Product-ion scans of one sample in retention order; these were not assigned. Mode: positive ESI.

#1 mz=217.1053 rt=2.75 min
{"ms2": [[158.920, 18], [171.991, 20], [172.215, 2], [173.001, 12], [176.927, 16], [188.957, 19], [192.946, 15], [194.945, 16], [200.016, 19], [217.105, 100]]}

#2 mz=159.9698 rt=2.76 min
{"ms2": [[82.024, 55], [97.967, 42], [97.988, 64], [133.964, 40], [137.987, 100], [138.987, 36], [141.926, 44], [154.016, 67], [157.971, 44], [159.973, 45]]}

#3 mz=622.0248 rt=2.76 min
{"ms2": [[246.922, 18], [330.812, 19], [411.971, 17], [413.978, 16], [454.906, 16], [472.329, 18], [476.755, 17], [490.792, 17], [495.051, 23], [622.023, 100]]}

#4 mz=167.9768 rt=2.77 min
{"ms2": [[84.959, 100], [97.990, 26], [102.972, 28], [125.982, 29], [126.950, 41], [126.988, 26], [139.980, 41], [144.964, 59], [146.984, 33], [167.976, 35]]}

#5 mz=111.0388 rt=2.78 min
{"ms2": [[79.018, 84], [86.976, 29], [87.004, 78], [88.021, 100], [97.028, 82], [98.882, 75], [99.012, 71], [99.919, 71], [105.914, 34]]}

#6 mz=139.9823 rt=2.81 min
{"ms2": [[79.016, 18], [82.029, 20], [98.957, 30], [111.972, 18], [116.965, 28], [119.015, 21], [120.017, 21], [121.976, 24], [138.070, 23], [139.983, 100]]}

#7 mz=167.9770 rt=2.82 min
{"ms2": [[84.958, 53], [105.000, 27], [108.004, 29], [116.968, 26], [125.957, 26], [126.951, 27], [131.908, 30], [144.962, 39], [162.007, 42], [167.975, 100]]}

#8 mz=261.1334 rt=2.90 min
{"ms2": [[84.958, 78], [161.000, 88], [167.106, 100], [178.999, 82], [180.022, 92], [203.023, 91], [218.968, 69], [221.028, 92], [224.908, 75], [228.104, 72]]}

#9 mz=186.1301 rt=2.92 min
{"ms2": [[84.957, 55], [102.087, 62], [143.994, 100], [146.898, 66], [163.006, 69], [164.011, 56], [164.128, 54], [177.018, 51], [180.016, 54], [181.150, 63]]}

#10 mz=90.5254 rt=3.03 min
{"ms2": [[74.955, 12], [79.018, 100], [85.086, 12], [87.002, 24], [88.022, 86], [89.004, 43]]}

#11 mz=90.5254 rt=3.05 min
{"ms2": [[79.018, 55], [80.733, 7], [80.840, 8], [87.001, 32], [88.023, 100], [90.522, 12]]}

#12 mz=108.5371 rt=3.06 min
{"ms2": [[79.021, 53], [87.003, 100], [97.032, 43]]}

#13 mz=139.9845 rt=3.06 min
{"ms2": [[80.954, 29], [82.026, 100], [97.991, 29], [98.956, 31], [116.966, 57], [121.973, 40], [139.984, 40]]}

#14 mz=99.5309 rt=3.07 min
{"ms2": [[77.998, 37], [80.994, 53], [87.002, 49], [88.022, 100], [97.027, 46]]}

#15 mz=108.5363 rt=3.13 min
{"ms2": [[79.016, 98], [88.022, 100], [90.063, 75], [96.009, 92], [97.993, 92]]}

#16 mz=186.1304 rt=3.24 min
{"ms2": [[101.057, 31], [125.028, 30], [127.091, 100], [128.093, 29], [145.107, 31], [156.071, 38], [162.010, 45], [163.116, 93], [164.120, 30], [186.129, 56]]}

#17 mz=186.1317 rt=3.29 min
{"ms2": [[83.949, 38], [84.956, 42], [112.027, 44], [119.985, 42], [145.102, 100], [160.003, 45], [162.009, 71], [163.117, 71], [181.122, 49], [186.133, 37]]}

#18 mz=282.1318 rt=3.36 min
{"ms2": [[101.059, 34], [119.096, 35], [131.087, 36], [186.111, 100], [186.142, 37], [205.163, 31], [210.134, 32], [238.249, 32], [239.158, 53], [254.261, 29]]}

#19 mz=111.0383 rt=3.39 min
{"ms2": [[79.019, 45], [87.005, 48], [88.023, 89], [89.932, 28], [96.005, 36], [97.027, 82], [99.013, 100], [100.032, 28], [106.030, 37], [109.027, 37]]}

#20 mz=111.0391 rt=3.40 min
{"ms2": [[79.016, 44], [87.008, 54], [88.024, 72], [90.011, 70], [91.080, 58], [97.027, 100], [97.990, 35], [98.925, 32], [98.993, 52], [99.012, 93]]}

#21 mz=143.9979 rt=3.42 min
{"ms2": [[84.040, 60], [84.958, 100], [88.023, 47], [102.034, 34], [102.972, 35], [116.047, 40], [116.966, 38], [121.039, 47], [125.985, 53], [134.015, 38]]}

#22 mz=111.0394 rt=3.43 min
{"ms2": [[79.016, 49], [88.024, 97], [96.009, 53], [97.028, 100], [99.013, 76], [100.027, 38], [106.029, 41], [107.024, 52], [109.037, 64], [111.039, 63]]}

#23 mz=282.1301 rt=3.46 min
{"ms2": [[97.103, 100], [133.088, 96], [141.126, 77], [174.952, 83], [175.008, 83], [180.965, 77], [186.116, 76], [211.133, 91], [245.983, 85], [255.986, 67]]}

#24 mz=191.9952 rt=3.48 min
{"ms2": [[98.954, 21], [105.979, 16], [121.962, 17], [126.953, 22], [147.989, 19], [167.951, 18], [167.976, 100], [168.977, 27], [169.980, 17], [174.088, 16]]}

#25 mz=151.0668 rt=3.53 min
{"ms2": [[76.016, 6], [99.003, 50], [104.006, 42], [110.021, 20], [132.001, 69], [132.926, 49], [140.042, 100], [146.031, 42]]}

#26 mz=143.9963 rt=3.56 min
{"ms2": [[83.021, 58], [84.957, 87], [87.028, 54], [102.055, 55], [121.967, 63], [122.020, 100], [125.987, 55], [126.986, 42], [133.036, 65], [143.997, 45]]}

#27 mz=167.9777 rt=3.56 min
{"ms2": [[84.958, 89], [105.960, 35], [116.965, 100], [123.082, 43], [125.987, 78], [127.987, 15], [143.989, 47], [149.094, 40], [150.976, 45], [167.978, 93]]}

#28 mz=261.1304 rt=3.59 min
{"ms2": [[142.065, 24], [143.991, 25], [162.005, 23], [172.100, 25], [176.925, 23], [178.996, 53], [200.928, 27], [220.159, 23], [229.062, 26], [261.131, 100]]}

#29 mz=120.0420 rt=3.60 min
{"ms2": [[78.982, 100], [88.023, 58], [89.959, 59], [98.993, 59], [106.033, 91], [115.962, 78]]}

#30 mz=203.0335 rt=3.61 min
{"ms2": [[82.025, 54], [101.950, 49], [116.004, 58], [130.086, 96], [143.993, 84], [144.024, 60], [144.990, 50], [162.007, 100], [180.014, 52], [200.097, 50]]}

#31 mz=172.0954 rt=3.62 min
{"ms2": [[114.089, 58], [125.983, 41], [130.961, 34], [147.940, 44], [150.013, 100], [153.047, 75], [155.983, 70], [172.094, 100]]}

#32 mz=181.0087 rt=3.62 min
{"ms2": [[95.971, 100], [97.967, 76], [141.960, 93], [151.063, 50], [151.974, 47], [154.991, 48], [156.133, 47], [157.992, 50], [162.032, 71], [176.980, 53]]}

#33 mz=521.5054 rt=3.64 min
{"ms2": [[114.078, 53], [262.125, 50], [282.980, 45], [301.087, 50], [380.924, 45], [487.759, 58], [498.493, 100], [498.980, 58], [507.978, 58], [519.000, 48]]}

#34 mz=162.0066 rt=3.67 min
{"ms2": [[97.104, 28], [138.986, 30], [139.980, 100], [140.058, 26], [143.946, 32], [143.996, 53], [144.995, 38], [145.106, 52], [149.976, 26], [155.981, 31]]}

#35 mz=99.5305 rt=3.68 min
{"ms2": [[79.014, 30], [80.009, 32], [87.007, 38], [88.023, 100], [89.039, 30], [97.028, 37], [97.890, 42]]}

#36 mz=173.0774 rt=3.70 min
{"ms2": [[84.963, 34], [114.089, 36], [116.002, 31], [126.952, 50], [132.964, 40], [140.042, 34], [149.942, 39], [150.013, 100], [151.059, 40], [173.080, 47]]}

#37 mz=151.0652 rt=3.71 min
{"ms2": [[80.947, 7], [105.963, 57], [124.012, 68], [128.018, 87], [131.052, 46], [135.073, 100], [137.056, 55], [140.056, 55], [146.029, 64], [149.062, 84]]}

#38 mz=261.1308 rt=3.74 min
{"ms2": [[84.957, 29], [178.988, 21], [185.952, 27], [203.030, 28], [220.021, 23], [224.937, 24], [236.965, 26], [238.943, 21], [239.038, 48], [261.129, 100]]}

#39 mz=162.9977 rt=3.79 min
{"ms2": [[95.060, 35], [119.015, 36], [121.971, 35], [126.981, 33], [138.985, 29], [139.982, 100], [140.032, 35], [140.058, 34], [143.994, 54], [151.061, 32]]}

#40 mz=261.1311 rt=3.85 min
{"ms2": [[162.008, 25], [163.037, 22], [170.064, 19], [179.002, 32], [203.033, 45], [204.035, 20], [218.934, 30], [221.039, 20], [259.123, 26], [261.133, 100]]}

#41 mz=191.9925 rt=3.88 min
{"ms2": [[133.971, 23], [139.011, 19], [149.971, 34], [151.098, 22], [163.032, 21], [167.977, 100], [168.980, 22], [172.949, 19], [173.095, 18], [179.058, 19]]}

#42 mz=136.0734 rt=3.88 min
{"ms2": [[102.991, 3], [124.021, 33], [133.054, 14], [136.072, 100]]}

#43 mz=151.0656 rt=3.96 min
{"ms2": [[109.062, 100], [117.005, 67], [131.999, 67], [136.069, 63], [149.065, 87], [151.067, 97]]}

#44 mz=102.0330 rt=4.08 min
{"ms2": [[75.013, 15], [79.016, 50], [84.961, 23], [88.022, 100], [89.024, 15], [91.024, 12], [91.997, 8], [95.029, 17], [97.027, 43], [100.029, 29]]}

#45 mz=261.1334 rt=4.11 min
{"ms2": [[161.990, 25], [174.104, 16], [206.979, 21], [220.942, 18], [221.993, 15], [237.082, 20], [245.983, 19], [250.010, 17], [259.113, 16], [261.132, 100]]}

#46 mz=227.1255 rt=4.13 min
{"ms2": [[114.092, 25], [127.974, 31], [131.970, 21], [143.992, 25], [147.994, 22], [150.001, 24], [156.976, 33], [179.005, 36], [214.105, 24], [227.129, 100]]}

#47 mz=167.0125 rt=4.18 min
{"ms2": [[82.024, 56], [84.960, 53], [121.968, 46], [124.084, 100], [142.978, 71], [143.975, 43], [143.993, 94], [155.983, 48], [162.013, 39], [164.059, 72]]}

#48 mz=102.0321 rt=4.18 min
{"ms2": [[79.016, 70], [85.089, 14], [88.022, 100], [91.024, 29], [97.028, 67], [97.054, 35], [100.030, 38]]}

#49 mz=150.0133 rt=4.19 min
{"ms2": [[80.991, 91], [114.966, 75], [127.012, 60], [130.037, 84], [132.006, 59], [134.941, 100]]}

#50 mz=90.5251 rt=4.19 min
{"ms2": [[79.015, 80], [80.797, 22], [88.021, 100], [88.524, 26], [90.528, 40]]}

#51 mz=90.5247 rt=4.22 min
{"ms2": [[79.017, 41], [87.002, 14], [87.984, 23], [88.022, 100], [88.072, 9]]}

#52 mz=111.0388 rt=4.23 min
{"ms2": [[79.014, 33], [87.002, 37], [88.020, 100], [89.015, 22], [91.031, 45], [97.024, 32], [98.016, 33], [99.013, 31], [109.029, 24]]}

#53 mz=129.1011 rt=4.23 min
{"ms2": [[82.068, 76], [88.122, 18], [118.001, 65], [118.035, 51], [127.033, 100], [129.098, 47]]}

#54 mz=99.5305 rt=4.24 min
{"ms2": [[86.998, 32], [88.025, 54], [97.005, 30], [97.028, 100]]}

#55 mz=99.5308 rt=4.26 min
{"ms2": [[79.018, 100], [88.023, 99], [88.081, 25], [88.111, 19], [91.031, 38], [97.009, 96], [97.026, 79]]}

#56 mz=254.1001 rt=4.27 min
{"ms2": [[87.041, 43], [89.063, 48], [136.930, 43], [172.097, 69], [185.993, 44], [212.980, 44], [239.128, 46], [239.153, 74], [243.107, 56], [254.097, 100]]}

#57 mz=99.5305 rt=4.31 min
{"ms2": [[97.029, 85], [98.000, 100]]}

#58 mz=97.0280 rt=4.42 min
{"ms2": [[96.007, 50], [97.524, 100]]}

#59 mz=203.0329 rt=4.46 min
{"ms2": [[84.959, 88], [143.995, 89], [154.087, 54], [160.982, 63], [161.007, 62], [162.004, 100], [162.927, 52], [179.939, 51], [180.016, 55], [197.011, 60]]}

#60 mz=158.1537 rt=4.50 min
{"ms2": [[97.026, 12], [97.064, 11], [102.095, 14], [112.079, 12], [115.960, 11], [124.054, 10], [136.066, 12], [147.023, 13], [155.091, 12], [158.153, 100]]}

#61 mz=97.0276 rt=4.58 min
{"ms2": [[93.584, 100]]}

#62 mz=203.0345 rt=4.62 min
{"ms2": [[90.976, 100], [142.927, 41], [156.011, 44], [158.117, 45], [162.011, 47], [169.992, 72], [178.991, 61], [186.066, 52], [200.022, 49], [203.034, 66]]}

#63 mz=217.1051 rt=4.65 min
{"ms2": [[114.098, 25], [116.000, 11], [143.082, 11], [167.108, 18], [173.080, 13], [175.042, 23], [194.003, 16], [199.059, 13], [217.105, 100]]}

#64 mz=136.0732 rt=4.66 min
{"ms2": [[97.990, 13], [98.983, 7], [101.095, 12], [117.000, 9], [124.050, 9], [125.139, 4], [133.973, 14], [134.010, 11], [136.073, 100]]}

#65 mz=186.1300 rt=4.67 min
{"ms2": [[117.951, 26], [143.994, 22], [146.111, 24], [162.013, 31], [162.053, 27], [163.009, 26], [163.118, 100], [163.942, 30], [164.013, 38], [172.085, 26]]}

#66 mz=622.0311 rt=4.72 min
{"ms2": [[178.117, 42], [256.970, 39], [288.926, 42], [311.961, 49], [318.383, 42], [451.858, 42], [527.126, 40], [539.996, 42], [566.947, 47], [622.026, 100]]}

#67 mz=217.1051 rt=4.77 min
{"ms2": [[98.985, 34], [102.974, 29], [149.113, 44], [154.016, 33], [158.056, 23], [160.982, 23], [175.092, 30], [176.022, 31], [215.097, 18], [217.103, 100]]}

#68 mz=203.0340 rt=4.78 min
{"ms2": [[98.987, 55], [132.029, 63], [135.985, 51], [144.992, 52], [162.009, 100], [163.944, 57], [178.999, 51], [181.020, 56], [187.120, 63], [190.988, 56]]}

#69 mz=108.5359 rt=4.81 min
{"ms2": [[88.021, 49], [97.511, 54], [98.513, 100], [104.193, 5]]}

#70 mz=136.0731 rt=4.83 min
{"ms2": [[99.901, 18], [117.957, 13], [118.942, 18], [124.050, 9], [136.072, 100]]}

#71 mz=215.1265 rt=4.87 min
{"ms2": [[105.051, 46], [143.072, 27], [152.065, 100], [165.836, 20], [173.797, 45], [192.996, 62]]}

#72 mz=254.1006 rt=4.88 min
{"ms2": [[124.986, 33], [143.105, 34], [172.098, 84], [210.100, 29], [214.126, 33], [219.202, 40], [233.043, 29], [237.161, 39], [237.225, 28], [254.100, 100]]}

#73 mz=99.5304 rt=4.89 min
{"ms2": [[82.020, 34], [88.022, 100], [90.948, 32], [91.012, 45], [96.009, 17], [97.029, 98], [97.992, 22]]}

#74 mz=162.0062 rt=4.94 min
{"ms2": [[101.000, 53], [102.970, 71], [110.038, 64], [138.070, 64], [138.987, 63], [139.980, 100], [143.953, 58], [143.998, 92], [149.067, 97], [162.006, 71]]}

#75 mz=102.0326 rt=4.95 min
{"ms2": [[79.016, 19], [80.012, 7], [80.035, 18], [84.961, 8], [88.023, 100], [97.026, 69], [100.033, 20]]}

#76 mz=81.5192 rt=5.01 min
{"ms2": [[79.017, 100]]}

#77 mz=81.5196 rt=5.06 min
{"ms2": [[79.016, 100]]}

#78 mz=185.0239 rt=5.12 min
{"ms2": [[84.957, 100], [99.967, 51], [113.033, 54], [119.976, 78], [144.001, 62], [149.099, 75], [151.992, 74], [162.081, 64], [163.116, 57], [180.022, 86]]}

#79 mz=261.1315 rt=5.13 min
{"ms2": [[115.035, 38], [166.944, 48], [170.122, 46], [183.079, 43], [186.118, 36], [202.089, 50], [203.037, 57], [221.032, 40], [222.043, 49], [261.128, 100]]}

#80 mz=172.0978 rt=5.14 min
{"ms2": [[105.037, 48], [112.995, 56], [114.091, 100], [114.109, 49], [119.996, 43], [129.026, 52], [147.043, 55], [148.981, 61], [159.046, 45], [168.053, 43]]}

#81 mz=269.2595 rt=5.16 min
{"ms2": [[172.101, 34], [183.071, 30], [192.185, 41], [209.096, 32], [227.984, 37], [238.133, 32], [249.036, 44], [253.170, 34], [267.183, 38], [269.258, 100]]}

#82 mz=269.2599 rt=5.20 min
{"ms2": [[82.943, 24], [87.039, 21], [97.099, 22], [139.145, 21], [167.086, 29], [186.113, 30], [194.020, 27], [203.893, 25], [251.234, 22], [269.259, 100]]}

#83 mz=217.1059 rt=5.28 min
{"ms2": [[83.017, 20], [88.960, 18], [151.977, 21], [154.985, 22], [158.082, 48], [160.153, 19], [172.098, 19], [176.983, 20], [193.082, 23], [217.107, 100]]}

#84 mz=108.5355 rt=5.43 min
{"ms2": [[96.007, 62], [97.026, 100], [97.988, 76], [98.012, 72]]}

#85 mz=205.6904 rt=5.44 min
{"ms2": [[79.906, 74], [83.080, 61], [84.961, 93], [97.064, 65], [132.045, 56], [151.054, 82], [156.138, 64], [174.067, 100], [182.976, 58], [184.190, 82]]}

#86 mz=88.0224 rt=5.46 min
{"ms2": [[79.018, 78], [88.021, 100]]}

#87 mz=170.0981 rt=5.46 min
{"ms2": [[92.045, 20], [100.955, 29], [110.005, 24], [125.097, 9], [166.005, 22], [170.095, 100]]}

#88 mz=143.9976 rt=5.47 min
{"ms2": [[84.958, 100], [86.057, 32], [102.067, 29], [116.073, 50], [120.024, 37], [121.964, 31], [122.017, 32], [125.986, 45], [141.053, 47], [143.997, 37]]}

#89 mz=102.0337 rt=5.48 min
{"ms2": [[79.017, 97], [82.018, 26], [82.930, 23], [88.023, 100], [88.992, 5], [90.986, 5], [91.019, 23], [97.031, 70], [97.083, 12], [100.030, 20]]}

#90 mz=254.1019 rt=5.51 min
{"ms2": [[95.084, 40], [107.078, 36], [143.985, 43], [160.118, 45], [172.101, 34], [210.224, 38], [213.013, 36], [214.122, 36], [230.939, 38], [254.099, 100]]}

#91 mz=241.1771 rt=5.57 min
{"ms2": [[83.082, 31], [106.009, 16], [136.928, 18], [159.914, 25], [168.115, 22], [185.126, 28], [219.037, 32], [223.952, 27], [228.978, 22], [241.177, 100]]}

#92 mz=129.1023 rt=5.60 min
{"ms2": [[113.960, 38], [129.101, 100]]}

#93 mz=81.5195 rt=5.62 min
{"ms2": [[79.016, 100], [79.343, 16], [79.520, 77]]}

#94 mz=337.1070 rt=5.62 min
{"ms2": [[82.024, 25], [144.996, 27], [185.048, 23], [216.871, 44], [226.106, 22], [296.159, 28], [299.168, 24], [302.060, 34], [319.278, 25], [337.109, 100]]}

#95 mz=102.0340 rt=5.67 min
{"ms2": [[79.018, 55], [84.958, 40], [88.021, 53], [97.027, 100], [100.030, 66]]}

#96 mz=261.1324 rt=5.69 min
{"ms2": [[138.021, 38], [148.970, 32], [168.076, 31], [186.118, 40], [199.039, 34], [200.149, 49], [203.036, 29], [210.905, 29], [221.019, 30], [261.132, 100]]}

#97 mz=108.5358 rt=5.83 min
{"ms2": [[96.962, 50], [97.025, 100], [106.031, 43]]}

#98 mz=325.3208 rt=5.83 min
{"ms2": [[97.101, 33], [114.126, 27], [128.043, 25], [152.046, 24], [185.164, 25], [218.029, 31], [273.219, 24], [308.301, 30], [323.292, 26], [325.318, 100]]}

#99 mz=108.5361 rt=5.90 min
{"ms2": [[87.004, 89], [96.007, 100], [98.870, 24], [105.018, 89]]}

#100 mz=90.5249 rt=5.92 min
{"ms2": [[79.018, 81], [80.002, 6], [87.936, 2], [88.021, 100], [88.075, 7]]}

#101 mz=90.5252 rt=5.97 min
{"ms2": [[79.017, 69], [79.843, 8], [80.012, 14], [88.021, 100], [88.528, 37]]}

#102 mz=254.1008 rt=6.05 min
{"ms2": [[87.045, 36], [112.075, 37], [135.080, 49], [137.007, 38], [153.119, 41], [172.093, 100], [191.145, 54], [235.157, 49], [237.230, 43], [254.100, 72]]}

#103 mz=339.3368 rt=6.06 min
{"ms2": [[154.060, 72], [156.170, 72], [203.141, 57], [211.110, 45], [290.910, 90], [296.303, 55], [315.110, 100], [322.344, 57], [337.109, 74], [337.233, 67]]}

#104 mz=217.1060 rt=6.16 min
{"ms2": [[90.978, 20], [136.080, 31], [151.980, 21], [156.006, 21], [156.101, 31], [176.967, 23], [188.059, 23], [195.001, 23], [214.142, 34], [217.105, 100]]}

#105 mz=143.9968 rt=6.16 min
{"ms2": [[84.960, 100], [98.097, 44], [103.958, 38], [121.967, 97], [126.002, 44], [129.094, 69], [131.965, 34], [133.906, 12]]}

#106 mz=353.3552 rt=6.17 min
{"ms2": [[99.058, 50], [101.069, 54], [127.147, 53], [160.997, 52], [161.068, 59], [198.227, 56], [255.262, 54], [271.051, 54], [338.337, 59], [353.357, 100]]}

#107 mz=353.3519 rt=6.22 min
{"ms2": [[97.103, 27], [107.074, 30], [113.075, 30], [121.098, 27], [211.112, 31], [226.955, 30], [274.949, 33], [331.304, 69], [351.355, 34], [353.352, 100]]}

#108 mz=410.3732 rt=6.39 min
{"ms2": [[188.919, 50], [191.145, 37], [261.259, 51], [321.320, 39], [341.294, 37], [350.333, 34], [371.149, 39], [376.320, 100], [408.280, 34], [408.336, 40]]}

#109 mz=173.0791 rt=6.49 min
{"ms2": [[87.043, 100], [87.084, 27], [113.058, 59], [115.098, 44], [138.959, 53], [150.008, 44], [163.052, 59], [173.079, 29]]}

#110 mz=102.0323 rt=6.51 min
{"ms2": [[78.922, 24], [79.014, 12], [82.018, 26], [88.023, 100], [90.117, 18], [97.027, 44]]}

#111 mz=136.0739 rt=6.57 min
{"ms2": [[110.066, 14], [112.997, 2], [124.055, 18], [130.044, 2], [136.074, 100]]}

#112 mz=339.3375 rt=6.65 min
{"ms2": [[142.944, 22], [198.064, 22], [198.988, 27], [202.114, 28], [233.231, 30], [237.216, 29], [240.233, 27], [259.020, 28], [297.148, 27], [339.336, 100]]}

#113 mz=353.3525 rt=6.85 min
{"ms2": [[83.086, 16], [136.933, 17], [206.910, 14], [216.927, 14], [244.019, 16], [313.293, 26], [314.292, 15], [331.302, 20], [332.303, 16], [353.357, 100]]}

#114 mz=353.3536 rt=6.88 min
{"ms2": [[89.043, 35], [115.073, 23], [158.958, 25], [161.103, 29], [253.999, 24], [331.303, 70], [332.303, 24], [334.144, 23], [351.357, 29], [353.353, 100]]}

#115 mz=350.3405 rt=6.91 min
{"ms2": [[100.076, 12], [135.121, 13], [226.099, 15], [233.191, 12], [290.117, 10], [304.274, 13], [321.138, 16], [321.314, 12], [333.317, 12], [350.340, 100]]}

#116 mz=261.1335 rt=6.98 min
{"ms2": [[77.026, 3], [109.033, 31], [109.106, 37], [168.082, 31], [176.077, 34], [188.117, 22], [214.087, 62], [220.954, 32], [261.134, 100]]}

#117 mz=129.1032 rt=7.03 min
{"ms2": [[122.067, 22], [129.102, 100]]}

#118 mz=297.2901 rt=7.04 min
{"ms2": [[83.084, 81], [95.082, 79], [97.007, 95], [111.121, 100], [113.098, 95], [158.034, 95], [165.110, 94], [175.108, 87], [281.279, 84], [297.294, 81]]}

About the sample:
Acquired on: maXis
Run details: method: C18 reversed-phase, positive mode, maXis; run type: blank
Dataset: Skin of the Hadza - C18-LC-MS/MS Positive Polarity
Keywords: food, honey, plants, environment
Accession: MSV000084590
